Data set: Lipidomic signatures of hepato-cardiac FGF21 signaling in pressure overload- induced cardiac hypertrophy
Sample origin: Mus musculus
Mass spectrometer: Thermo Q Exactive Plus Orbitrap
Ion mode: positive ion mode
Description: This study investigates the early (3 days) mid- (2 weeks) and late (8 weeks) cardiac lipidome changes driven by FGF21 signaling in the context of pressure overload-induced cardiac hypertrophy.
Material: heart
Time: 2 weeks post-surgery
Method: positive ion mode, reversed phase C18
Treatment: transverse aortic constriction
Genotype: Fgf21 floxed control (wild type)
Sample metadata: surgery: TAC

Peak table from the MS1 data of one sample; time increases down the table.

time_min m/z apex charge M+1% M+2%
12.61 716.559 1.4e5 1 44 -
12.62 605.551 1.9e5 1 45 -
12.64 847.690 1.1e5 1 57 -
12.64 890.663 9.1e4 1 51 -
12.65 1492.130 1.1e5 1 88 42
12.65 872.653 9.5e4 1 52 -
12.67 768.552 1.5e6 1 42 10
12.67 833.674 1.6e5 1 54 -
12.67 660.557 1.4e5 1 48 -
12.68 790.534 3.3e5 1 44 -
12.68 846.637 2.4e5 1 54 -
12.68 364.232 1.3e5 - - -
12.71 195.123 1.6e5 - - -
12.72 774.591 1.5e5 - - -
12.75 420.259 8.2e4 - - -
12.76 195.123 1.3e5 - - -
12.79 1359.849 2.1e5 1 82 -
12.79 473.264 1.5e5 - - -
12.79 700.564 1.4e5 - - -
12.81 1337.867 9.7e4 1 81 -
12.82 225.209 1.8e5 - - -
12.82 767.579 1.6e5 - - -
12.84 214.227 1.4e5 - - -
12.84 239.224 8.7e4 - - -
12.87 284.206 7.4e4 - - -
12.91 667.643 8.7e4 - - -
12.93 650.619 8.7e4 - - -
12.93 614.548 7.4e4 - - -
12.94 574.556 2.6e5 1 41 -
12.94 195.123 1.4e5 - - -
12.96 1333.833 1.8e5 1 68 35
12.96 898.728 1.6e5 1 68 -
12.96 880.612 7.8e4 - - -
12.98 592.566 4.9e5 1 41 -
12.98 856.681 3.6e5 1 64 21
12.98 818.567 2.8e5 1 53 -
12.98 869.676 2.7e5 1 54 -
12.98 793.612 2.5e5 1 53 -
12.98 855.660 1.6e5 1 75 -
12.98 1311.851 1.1e5 1 63 -
13.00 828.650 2.3e5 1 54 -
13.00 870.696 2.0e5 1 69 -
13.00 178.159 1.5e5 - - -
13.00 636.556 1.3e5 - - -
13.00 912.743 1.2e5 1 63 -
13.00 352.232 9.8e4 - - -
13.00 808.666 7.4e4 - - -
13.01 876.647 4.2e5 1 54 -
13.01 822.601 3.9e5 1 57 -
13.01 696.650 2.5e5 1 52 -
13.01 792.590 2.1e5 1 52 -
13.01 644.598 1.6e5 - - -
13.01 853.676 1.6e5 1 54 -
13.01 274.164 7.7e4 - - -
13.04 831.694 2.0e6 1 51 15
13.04 813.684 9.6e5 1 49 14
13.04 354.284 3.3e5 - - -
13.04 902.663 8.4e4 - - -
13.04 802.677 8.4e4 - - -
13.07 794.567 2.7e5 1 55 -
13.07 613.678 1.6e5 - - -
13.07 613.929 1.5e5 - - -
13.07 402.248 8.3e4 - - -
13.07 330.263 8.3e4 - - -
13.07 244.190 7.3e4 - - -
13.09 805.679 1.0e6 1 49 14
13.09 568.566 2.3e5 - - -
13.09 424.363 2.0e5 - - -
13.09 800.617 1.5e5 1 62 -
13.09 228.195 1.3e5 - - -
13.09 562.403 1.1e5 - - -
13.09 185.983 9.8e4 - - -
13.09 372.346 8.1e4 - - -
13.09 856.582 7.9e4 - - -
13.10 599.503 4.5e5 1 30 -
13.10 610.624 3.7e5 1 44 -
13.10 623.619 3.1e5 1 39 -
13.10 1204.776 2.2e5 1 71 -
13.10 756.591 2.1e5 1 52 -
13.10 1187.749 2.0e5 1 81 -
13.10 556.442 1.5e5 - - -
13.10 512.415 1.5e5 - - -
13.10 863.634 1.1e5 - - -
13.10 820.584 9.7e4 - - -
13.10 834.668 8.7e4 - - -
13.10 744.554 8.3e4 - - -
13.10 844.606 7.9e4 - - -
13.10 162.127 7.8e4 - - -
13.10 380.336 7.8e4 - - -
13.13 874.667 2.0e6 1 57 16
13.13 746.606 1.3e6 1 48 11
13.13 798.601 6.7e5 - - -
13.13 662.572 5.1e5 - - -
13.13 825.654 2.5e5 - - -
13.13 872.681 2.5e5 - - -
13.13 793.557 2.0e5 - - -
13.13 570.457 1.8e5 - - -
13.13 468.389 1.8e5 - - -
13.13 849.618 1.3e5 - - -
13.13 614.484 1.3e5 - - -
